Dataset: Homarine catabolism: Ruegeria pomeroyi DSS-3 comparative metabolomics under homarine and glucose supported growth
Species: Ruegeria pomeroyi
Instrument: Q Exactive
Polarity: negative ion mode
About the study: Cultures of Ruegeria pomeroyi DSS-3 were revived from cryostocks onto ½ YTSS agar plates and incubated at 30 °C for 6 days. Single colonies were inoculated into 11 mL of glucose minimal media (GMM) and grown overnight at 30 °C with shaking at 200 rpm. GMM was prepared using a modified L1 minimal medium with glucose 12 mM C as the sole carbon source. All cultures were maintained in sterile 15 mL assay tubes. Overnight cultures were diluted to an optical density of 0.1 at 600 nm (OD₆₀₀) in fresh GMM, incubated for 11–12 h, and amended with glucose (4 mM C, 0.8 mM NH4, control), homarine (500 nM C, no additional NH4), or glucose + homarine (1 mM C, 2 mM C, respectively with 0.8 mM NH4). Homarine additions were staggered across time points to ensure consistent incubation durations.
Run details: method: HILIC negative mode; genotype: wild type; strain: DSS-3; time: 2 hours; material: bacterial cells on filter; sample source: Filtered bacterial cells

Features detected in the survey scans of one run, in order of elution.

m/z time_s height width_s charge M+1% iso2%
61.037 329 3.8e4 10 - - -
156.996 330 3.8e4 16 - - -
131.035 332 2.8e5 7 - - -
171.067 332 2.1e5 7 - - -
198.078 332 1.1e5 7 - - -
119.024 332 5.9e4 12 - - -
135.055 332 5.4e4 13 - - -
226.880 332 4.6e4 49 - - -
122.966 332 4.0e4 27 - - -
95.983 333 5.7e4 26 - - -
67.029 334 8.4e4 25 - - -
161.082 334 7.4e4 5 - - -
129.091 335 7.9e4 90 - - -
214.081 336 1.1e5 18 - - -
80.916 337 4.6e4 103 - - -
206.046 337 3.6e4 13 - - -
79.956 338 5.2e4 16 - - -
164.071 339 1.2e5 24 - - -
146.024 339 4.1e4 38 - - -
115.002 340 3.7e4 18 - - -
114.934 340 3.5e4 8 - - -
184.062 341 5.4e4 9 - - -
185.082 341 3.6e4 6 - - -
87.019 342 3.8e4 8 - - -
172.121 343 4.6e4 22 - - -
114.935 343 3.9e4 8 - - -
292.192 344 8.0e4 67 - - -
248.080 345 6.4e4 11 - - -
161.046 346 6.1e4 20 - - -
133.059 346 5.2e4 7 - - -
183.067 346 3.7e4 6 - - -
72.992 346 3.6e4 11 - - -
65.997 347 2.2e5 4 - - -
111.055 347 1.4e5 5 - - -
114.934 347 3.6e4 14 - - -
336.899 348 4.3e4 38 - - -
265.157 348 4.3e4 33 - - -
141.000 351 7.4e4 51 - - -
140.045 351 5.0e4 15 - - -
115.050 351 3.9e4 20 - - -
